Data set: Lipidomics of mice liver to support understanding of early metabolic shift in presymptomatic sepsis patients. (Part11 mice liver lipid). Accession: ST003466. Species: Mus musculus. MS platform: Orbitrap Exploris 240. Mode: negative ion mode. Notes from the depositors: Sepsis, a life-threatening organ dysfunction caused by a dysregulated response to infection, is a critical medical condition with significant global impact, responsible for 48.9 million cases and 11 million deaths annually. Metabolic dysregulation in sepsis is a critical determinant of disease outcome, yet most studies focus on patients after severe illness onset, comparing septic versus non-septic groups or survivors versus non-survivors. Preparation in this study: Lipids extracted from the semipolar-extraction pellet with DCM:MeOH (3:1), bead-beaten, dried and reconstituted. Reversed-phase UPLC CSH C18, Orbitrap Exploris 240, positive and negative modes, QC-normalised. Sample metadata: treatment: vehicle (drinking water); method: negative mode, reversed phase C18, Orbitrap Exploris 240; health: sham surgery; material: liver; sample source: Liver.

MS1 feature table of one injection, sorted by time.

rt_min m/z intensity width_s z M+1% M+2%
2.00 678.063 8.1e4 3 - - -
2.01 224.027 3.1e5 4 - - -
2.01 575.107 2.6e5 3 - - -
2.01 730.040 2.2e5 4 1 54 -
2.01 616.284 2.1e5 4 - - -
2.01 596.279 1.9e5 4 - - -
2.01 694.113 1.8e5 4 - - -
2.01 746.240 1.7e5 4 - - -
2.01 664.060 1.7e5 3 - - -
2.01 709.020 1.7e5 5 - - -
2.01 627.104 1.6e5 4 - - -
2.01 538.268 1.6e5 3 - - -
2.01 697.019 1.4e5 3 - - -
2.01 706.020 1.3e5 3 - - -
2.01 316.887 1.2e5 7 - - -
2.01 707.019 1.2e5 4 - - -
2.01 694.221 1.1e5 3 - - -
2.01 635.060 1.1e5 4 - - -
2.01 578.277 9.7e4 5 - - -
2.01 681.023 9.7e4 5 - - -
2.01 666.118 9.7e4 6 - - -
2.01 424.910 7.7e4 8 - - -
2.01 618.058 7.5e4 3 - - -
2.01 768.792 7.3e4 5 - - -
2.02 933.337 3.3e5 3 1 76 51
2.02 708.020 9.0e4 5 - - -
2.02 693.135 8.6e4 4 - - -
2.03 489.208 2.0e5 3 - - -
2.03 456.161 1.9e5 3 - - -
2.03 539.190 1.8e5 4 - - -
2.03 889.370 1.8e5 2 1 74 -
2.03 457.190 1.6e5 3 - - -
2.03 488.074 1.6e5 3 - - -
2.03 490.071 1.4e5 3 - - -
2.03 587.149 8.8e4 3 - - -
2.04 454.134 4.1e5 3 1 20 52
2.04 445.239 2.7e5 3 1 25 -
2.04 458.129 6.9e4 3 - - -
2.07 254.957 1.1e5 7 - - -
2.07 257.819 9.3e4 6 - - -
2.08 506.325 1.3e5 4 1 35 -
2.10 232.764 8.9e4 6 - - -
2.10 234.761 8.2e4 10 - - -
2.11 255.822 9.5e4 6 - - -
2.11 577.084 9.0e4 4 1 52 32
2.13 465.247 7.5e4 11 - - -
2.14 595.101 1.5e5 3 - - -
2.14 755.507 9.9e4 5 1 55 -
2.14 700.804 9.2e4 18 - - -
2.15 513.226 3.0e5 5 1 24 -
2.15 801.400 2.4e5 4 1 75 102
2.15 371.066 1.8e5 5 1 39 -
2.15 805.395 1.7e5 5 1 69 54
2.15 308.907 1.1e5 66 - - -
2.15 586.820 1.1e5 7 - - -
2.15 488.155 1.1e5 3 - - -
2.15 446.846 1.1e5 10 - - -
2.15 501.154 1.0e5 5 - - -
2.15 299.026 1.0e5 5 - - -
2.15 1011.408 9.0e4 3 - - -
2.15 486.192 8.4e4 5 1 39 -
2.15 503.154 8.4e4 6 - - -
2.15 344.135 7.8e4 3 - - -
2.15 428.270 7.4e4 5 - - -
2.15 280.941 7.0e4 9 - - -
2.15 644.789 7.0e4 6 - - -
2.16 421.226 4.6e5 4 1 27 -
2.16 440.889 4.0e5 50 1 7 -
2.16 429.195 3.3e5 4 1 38 -
2.16 474.192 2.9e5 5 1 25 -
2.16 339.200 2.6e5 5 1 27 -
2.16 683.504 2.5e5 3 1 34 -
2.16 297.153 2.5e5 5 1 20 -
2.16 277.184 2.4e5 4 - - -
2.16 575.196 2.3e5 4 1 22 -
2.16 731.507 2.3e5 5 1 46 -
2.16 429.266 2.1e5 6 1 23 -
2.16 491.155 1.6e5 3 - - -
2.16 291.200 1.6e5 4 - - -
2.16 507.121 1.6e5 7 1 40 -
2.16 672.137 1.5e5 5 1 23 -
2.16 752.510 1.5e5 3 - - -
2.16 542.179 1.4e5 5 - - -
2.16 265.148 1.4e5 5 - - -
2.16 643.184 1.3e5 4 - - -
2.16 459.291 1.3e5 5 - - -
2.16 226.966 1.1e5 7 - - -
2.16 735.521 1.1e5 3 - - -
2.16 412.192 1.1e5 5 1 25 -
2.16 576.803 1.1e5 7 - - -
2.16 305.215 1.1e5 4 - - -
2.16 584.284 1.0e5 5 1 46 -
2.16 619.058 1.0e5 3 - - -
2.16 489.154 1.0e5 4 - - -
2.16 309.174 9.2e4 4 - - -
2.16 203.082 9.1e4 3 - - -
2.16 204.957 8.8e4 22 - - -
2.16 308.936 8.0e4 12 - - -
2.16 564.830 7.9e4 33 - - -
2.16 800.403 7.8e4 3 - - -
